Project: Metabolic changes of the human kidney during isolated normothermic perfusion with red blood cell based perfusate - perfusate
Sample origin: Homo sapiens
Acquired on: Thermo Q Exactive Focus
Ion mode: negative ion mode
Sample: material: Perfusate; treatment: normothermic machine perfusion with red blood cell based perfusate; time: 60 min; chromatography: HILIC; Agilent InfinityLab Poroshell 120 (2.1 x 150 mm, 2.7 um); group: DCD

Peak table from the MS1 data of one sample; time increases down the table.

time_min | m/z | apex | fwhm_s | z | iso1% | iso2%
12.63 | 581.876 | 7.4e4 | 2 | - | - | -
12.63 | 451.984 | 4.6e4 | 3 | - | - | -
12.64 | 279.067 | 4.6e4 | 13 | - | - | -
12.64 | 111.000 | 4.2e4 | 2 | - | - | -
12.64 | 175.017 | 2.4e5 | 14 | - | - | -
12.64 | 492.890 | 1.4e5 | 3 | - | - | -
12.64 | 197.012 | 9.7e4 | 13 | - | - | -
12.64 | 223.109 | 8.9e4 | 9 | - | - | -
12.64 | 137.036 | 8.4e4 | 2 | - | - | -
12.64 | 474.941 | 6.2e4 | 8 | - | - | -
12.64 | 463.045 | 5.2e4 | 4 | - | - | -
12.64 | 478.975 | 4.5e4 | 4 | - | - | -
12.64 | 272.063 | 4.2e4 | 5 | - | - | -
12.65 | 140.970 | 2.4e5 | 1 | - | - | -
12.65 | 82.003 | 2.0e5 | 6 | - | - | -
12.65 | 451.087 | 1.6e5 | 18 | - | - | -
12.65 | 499.873 | 8.0e4 | 9 | - | - | -
12.65 | 472.067 | 7.6e4 | 19 | - | - | -
12.65 | 315.041 | 6.9e4 | 5 | - | - | -
12.65 | 119.069 | 5.6e4 | 13 | - | - | -
12.65 | 345.942 | 4.5e4 | 2 | - | - | -
12.65 | 511.107 | 4.2e4 | 4 | - | - | -
12.65 | 99.033 | 3.6e4 | 16 | - | - | -
12.66 | 248.987 | 2.5e5 | 33 | - | - | -
12.66 | 280.968 | 6.2e4 | 15 | - | - | -
12.66 | 228.004 | 6.0e4 | 10 | - | - | -
12.66 | 298.906 | 5.9e4 | 15 | - | - | -
12.66 | 468.859 | 5.5e4 | 6 | - | - | -
12.66 | 544.883 | 5.4e4 | 3 | - | - | -
12.66 | 272.883 | 4.4e4 | 4 | - | - | -
12.66 | 362.898 | 1.0e5 | 9 | - | - | -
12.66 | 287.977 | 8.2e4 | 17 | - | - | -
12.66 | 418.893 | 6.9e4 | 8 | - | - | -
12.66 | 592.876 | 3.7e4 | 2 | - | - | -
12.66 | 75.009 | 3.6e4 | 3 | - | - | -
12.67 | 412.966 | 1.2e5 | 15 | - | - | -
12.67 | 392.938 | 8.4e4 | 6 | - | - | -
12.67 | 452.065 | 6.9e4 | 4 | - | - | -
12.67 | 436.969 | 4.9e4 | 2 | - | - | -
12.67 | 356.919 | 8.7e4 | 16 | - | - | -
12.67 | 452.080 | 7.6e4 | 14 | - | - | -
12.67 | 90.028 | 5.9e4 | 4 | - | - | -
12.67 | 444.901 | 5.9e4 | 2 | - | - | -
12.67 | 254.897 | 5.4e4 | 8 | - | - | -
12.68 | 330.989 | 1.2e5 | 19 | - | - | -
12.68 | 184.994 | 9.4e4 | 20 | - | - | -
12.68 | 165.040 | 8.1e4 | 27 | - | - | -
12.68 | 368.910 | 7.8e4 | 16 | - | - | -
12.68 | 522.830 | 6.8e4 | 14 | - | - | -
12.68 | 241.217 | 6.6e4 | 15 | - | - | -
12.68 | 177.983 | 6.4e4 | 9 | - | - | -
12.68 | 534.067 | 6.2e4 | 3 | - | - | -
12.68 | 594.855 | 4.5e4 | 4 | - | - | -
12.68 | 324.884 | 2.5e5 | 30 | - | - | -
12.68 | 248.057 | 8.8e4 | 9 | - | - | -
12.68 | 205.974 | 8.6e4 | 10 | - | - | -
12.68 | 478.841 | 7.7e4 | 3 | - | - | -
12.68 | 450.914 | 6.6e4 | 3 | - | - | -
12.68 | 250.145 | 6.3e4 | 3 | - | - | -
12.68 | 376.907 | 6.1e4 | 4 | - | - | -
12.68 | 76.979 | 4.7e4 | 4 | - | - | -
12.68 | 500.874 | 4.2e4 | 4 | - | - | -
12.69 | 330.963 | 1.1e5 | 22 | - | - | -
12.69 | 142.245 | 7.6e4 | 8 | - | - | -
12.69 | 162.978 | 7.2e4 | 9 | - | - | -
12.69 | 123.021 | 5.5e4 | 7 | - | - | -
12.69 | 111.020 | 4.6e4 | 3 | - | - | -
12.69 | 305.875 | 9.2e4 | 3 | - | - | -
12.69 | 466.909 | 7.0e4 | 3 | - | - | -
12.69 | 439.107 | 5.7e4 | 4 | - | - | -
12.69 | 293.176 | 5.5e4 | 9 | - | - | -
12.69 | 337.236 | 4.4e4 | 4 | - | - | -
12.69 | 556.049 | 3.7e4 | 2 | - | - | -
12.70 | 248.960 | 9.6e4 | 21 | - | - | -
12.70 | 168.980 | 7.8e4 | 5 | - | - | -
12.70 | 396.911 | 6.6e4 | 8 | - | - | -
12.70 | 393.917 | 5.3e4 | 4 | - | - | -
12.70 | 137.036 | 5.1e4 | 2 | - | - | -
12.70 | 315.254 | 4.1e4 | 2 | - | - | -
12.70 | 245.015 | 3.9e4 | 2 | - | - | -
12.70 | 118.969 | 3.8e4 | 3 | - | - | -
12.70 | 82.003 | 1.3e5 | 1 | - | - | -
12.70 | 293.926 | 5.0e4 | 13 | - | - | -
12.70 | 278.817 | 4.0e4 | 14 | - | - | -
12.70 | 98.980 | 3.6e4 | 14 | - | - | -
12.71 | 223.107 | 6.7e4 | 7 | - | - | -
12.71 | 254.371 | 5.3e4 | 11 | - | - | -
12.72 | 232.965 | 1.5e5 | 14 | - | - | -
12.72 | 232.915 | 5.7e4 | 28 | - | - | -
12.72 | 224.165 | 3.4e4 | 2 | - | - | -
12.72 | 310.935 | 1.7e5 | 13 | - | - | -
12.72 | 76.979 | 6.4e4 | 3 | - | - | -
12.72 | 219.175 | 6.1e4 | 15 | - | - | -
12.72 | 354.892 | 5.9e4 | 12 | - | - | -
12.72 | 418.893 | 5.3e4 | 8 | - | - | -
12.72 | 294.904 | 5.2e4 | 16 | - | - | -
12.73 | 474.047 | 5.2e4 | 5 | - | - | -
12.73 | 206.950 | 4.6e4 | 14 | - | - | -
12.73 | 511.109 | 4.5e4 | 8 | - | - | -
12.73 | 113.993 | 3.7e4 | 4 | - | - | -
